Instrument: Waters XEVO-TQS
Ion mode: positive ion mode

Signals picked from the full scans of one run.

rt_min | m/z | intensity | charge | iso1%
1.00 | 514.421 | 1.3e8 | - | -
1.05 | 362.217 | 6.3e7 | - | -
1.05 | 361.833 | 6.0e7 | - | -
1.05 | 362.345 | 6.0e7 | - | -
1.05 | 362.537 | 3.5e7 | - | -
1.11 | 333.543 | 1.3e8 | - | -
1.11 | 304.100 | 1.3e8 | - | -
1.11 | 304.164 | 1.3e8 | - | -
1.11 | 304.228 | 1.3e8 | - | -
1.11 | 304.036 | 1.3e8 | - | -
1.11 | 304.420 | 1.3e8 | - | -
1.11 | 333.735 | 8.5e7 | - | -
1.11 | 333.927 | 8.3e7 | - | -
1.11 | 333.799 | 7.8e7 | - | -
1.11 | 305.444 | 3.6e7 | - | -
1.16 | 457.969 | 1.3e8 | - | -
1.16 | 458.353 | 1.3e8 | - | -
1.16 | 457.777 | 1.3e8 | - | -
1.16 | 514.485 | 1.3e8 | - | -
1.16 | 359.529 | 9.8e7 | - | -
1.16 | 362.025 | 6.4e7 | - | -
1.16 | 361.897 | 5.9e7 | - | -
1.16 | 362.473 | 4.3e7 | - | -
1.21 | 457.713 | 1.3e8 | - | -
1.21 | 361.705 | 7.1e7 | - | -
1.21 | 361.961 | 6.0e7 | - | -
1.27 | 304.356 | 1.3e8 | - | -
1.27 | 303.652 | 1.1e8 | - | -
1.27 | 333.991 | 8.3e7 | - | -
1.27 | 303.588 | 6.9e7 | - | -
1.32 | 333.607 | 1.3e8 | - | -
1.32 | 333.671 | 1.1e8 | - | -
1.32 | 334.375 | 8.1e7 | - | -
1.32 | 334.311 | 7.8e7 | - | -
1.32 | 334.439 | 6.3e7 | - | -
1.32 | 334.503 | 4.5e7 | - | -
1.37 | 514.421 | 1.3e8 | - | -
1.37 | 331.495 | 7.8e7 | - | -
1.42 | 513.909 | 1.3e8 | - | -
1.42 | 303.716 | 1.3e8 | - | -
